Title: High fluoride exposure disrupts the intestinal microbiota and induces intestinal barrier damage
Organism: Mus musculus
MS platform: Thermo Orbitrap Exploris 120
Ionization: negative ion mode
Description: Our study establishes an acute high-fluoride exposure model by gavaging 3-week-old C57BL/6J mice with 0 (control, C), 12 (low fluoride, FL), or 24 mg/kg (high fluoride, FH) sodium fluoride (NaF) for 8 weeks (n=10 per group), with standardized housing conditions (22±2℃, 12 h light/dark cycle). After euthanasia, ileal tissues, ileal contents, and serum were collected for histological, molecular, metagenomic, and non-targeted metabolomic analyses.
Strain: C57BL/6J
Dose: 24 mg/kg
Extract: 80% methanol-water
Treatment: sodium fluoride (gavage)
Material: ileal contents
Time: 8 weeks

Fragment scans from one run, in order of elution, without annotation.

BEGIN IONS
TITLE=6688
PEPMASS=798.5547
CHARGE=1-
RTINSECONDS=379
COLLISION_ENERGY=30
116.9282 999
END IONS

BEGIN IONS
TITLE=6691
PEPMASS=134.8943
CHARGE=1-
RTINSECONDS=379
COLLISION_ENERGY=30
134.8661 23
134.8943 999
134.9156 5
134.9214 7
END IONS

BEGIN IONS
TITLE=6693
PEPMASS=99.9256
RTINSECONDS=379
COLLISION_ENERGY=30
83.9315 23
88.0295 5
99.9256 999
END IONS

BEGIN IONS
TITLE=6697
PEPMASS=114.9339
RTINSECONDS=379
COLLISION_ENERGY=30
97.9312 14
99.9256 103
114.9339 999
END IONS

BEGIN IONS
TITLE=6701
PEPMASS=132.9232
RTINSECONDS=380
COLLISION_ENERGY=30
100.9334 218
115.9204 999
132.9229 448
END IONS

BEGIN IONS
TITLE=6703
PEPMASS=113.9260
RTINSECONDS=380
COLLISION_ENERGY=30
44.9981 13
46.0016 11
97.9313 29
113.9260 999
END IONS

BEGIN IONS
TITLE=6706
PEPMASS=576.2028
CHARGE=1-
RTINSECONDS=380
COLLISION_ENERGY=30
78.9589 510
100.9334 307
116.9283 228
164.9048 221
171.0061 240
172.9545 276
180.9001 76
196.8942 181
205.9315 164
206.9153 149
235.9174 96
236.9256 494
252.9209 93
253.9288 93
278.9362 81
402.2406 571
450.1501 100
452.1667 117
466.1454 230
467.1526 358
468.1601 686
485.1628 981
510.1701 153
528.1813 264
530.1936 82
540.1811 439
558.1900 272
576.2023 999
END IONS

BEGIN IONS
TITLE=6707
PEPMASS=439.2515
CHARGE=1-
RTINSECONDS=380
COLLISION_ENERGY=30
84.9386 48
99.9258 34
100.9336 61
116.9283 257
120.9449 14
359.0233 19
377.2507 28
381.2006 16
395.2612 94
421.2379 17
439.2511 999
END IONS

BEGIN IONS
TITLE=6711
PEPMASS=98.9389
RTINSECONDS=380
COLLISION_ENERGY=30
97.9310 11
98.9066 6
98.9389 999
END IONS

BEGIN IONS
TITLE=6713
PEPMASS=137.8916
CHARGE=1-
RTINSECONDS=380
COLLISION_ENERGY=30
99.9247 7
137.8914 999
END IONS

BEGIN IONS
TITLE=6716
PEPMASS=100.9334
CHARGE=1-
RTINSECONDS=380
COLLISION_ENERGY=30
99.9255 9
100.9333 999
END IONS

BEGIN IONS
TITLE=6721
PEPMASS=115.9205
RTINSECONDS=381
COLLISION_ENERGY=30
99.9256 26
115.9204 999
END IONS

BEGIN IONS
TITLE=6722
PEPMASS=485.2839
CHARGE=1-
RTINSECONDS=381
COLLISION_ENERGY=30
53.9212 41
100.9334 177
116.9283 158
485.2815 999
END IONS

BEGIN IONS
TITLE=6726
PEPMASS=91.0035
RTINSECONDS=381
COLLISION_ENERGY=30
44.9981 999
END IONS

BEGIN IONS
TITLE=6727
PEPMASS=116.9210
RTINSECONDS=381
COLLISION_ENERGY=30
99.9256 999
END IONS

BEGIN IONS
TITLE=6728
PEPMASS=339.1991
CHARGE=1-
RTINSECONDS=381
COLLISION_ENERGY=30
72.9361 5
75.0087 6
97.9745 6
163.1131 10
339.1985 999
END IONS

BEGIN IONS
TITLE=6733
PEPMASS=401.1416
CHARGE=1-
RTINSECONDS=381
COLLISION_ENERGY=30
84.9385 105
99.9256 999
100.9334 586
116.9283 545
126.9493 77
127.9568 66
128.9647 72
212.9863 42
235.0070 66
253.0165 63
365.1208 151
383.1316 78
401.1405 277
END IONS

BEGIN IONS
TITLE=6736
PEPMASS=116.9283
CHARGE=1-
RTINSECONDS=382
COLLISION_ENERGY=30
99.9256 15
116.9284 999
END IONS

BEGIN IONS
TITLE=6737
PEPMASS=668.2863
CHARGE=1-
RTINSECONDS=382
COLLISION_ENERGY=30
100.9334 999
116.9280 62
144.9231 560
END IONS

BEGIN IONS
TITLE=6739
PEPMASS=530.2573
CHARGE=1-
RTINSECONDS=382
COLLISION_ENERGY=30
93.9387 54
100.9334 999
116.9282 50
118.0664 113
139.9454 47
162.8390 258
163.0401 63
246.9687 248
406.2050 291
468.2570 198
484.2504 85
512.2452 104
END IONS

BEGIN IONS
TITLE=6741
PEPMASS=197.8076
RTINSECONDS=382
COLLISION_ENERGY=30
160.8418 238
162.8387 657
197.8075 999
END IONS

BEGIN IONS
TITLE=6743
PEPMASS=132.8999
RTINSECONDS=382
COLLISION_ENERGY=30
100.9334 228
115.9204 999
132.9001 385
END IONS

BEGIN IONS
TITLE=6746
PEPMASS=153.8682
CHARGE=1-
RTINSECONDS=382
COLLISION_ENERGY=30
153.8351 6
153.8682 999
153.9013 7
END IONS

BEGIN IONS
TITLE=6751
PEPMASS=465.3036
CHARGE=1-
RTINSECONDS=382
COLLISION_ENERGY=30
96.9599 75
465.3031 999
END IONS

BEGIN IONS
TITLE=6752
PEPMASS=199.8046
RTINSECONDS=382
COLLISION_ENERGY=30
99.9259 36
162.8388 500
164.8357 445
199.8046 999
END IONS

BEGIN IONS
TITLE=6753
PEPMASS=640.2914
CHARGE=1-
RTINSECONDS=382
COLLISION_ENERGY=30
116.9283 999
END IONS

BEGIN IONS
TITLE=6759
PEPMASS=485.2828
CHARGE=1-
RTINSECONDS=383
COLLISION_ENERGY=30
53.9212 39
100.9334 146
116.9283 140
239.2104 6
449.3358 15
485.2813 999
END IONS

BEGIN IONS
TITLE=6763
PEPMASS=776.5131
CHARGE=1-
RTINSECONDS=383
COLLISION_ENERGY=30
116.9282 12
160.8418 16
253.2168 6
496.2696 9
776.5115 999
END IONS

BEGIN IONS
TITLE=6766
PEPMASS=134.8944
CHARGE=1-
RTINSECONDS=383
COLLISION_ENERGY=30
134.8676 24
134.8943 999
134.9216 8
END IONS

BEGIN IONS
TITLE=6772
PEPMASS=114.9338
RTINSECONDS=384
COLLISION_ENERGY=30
97.9314 13
99.9256 96
114.9338 999
END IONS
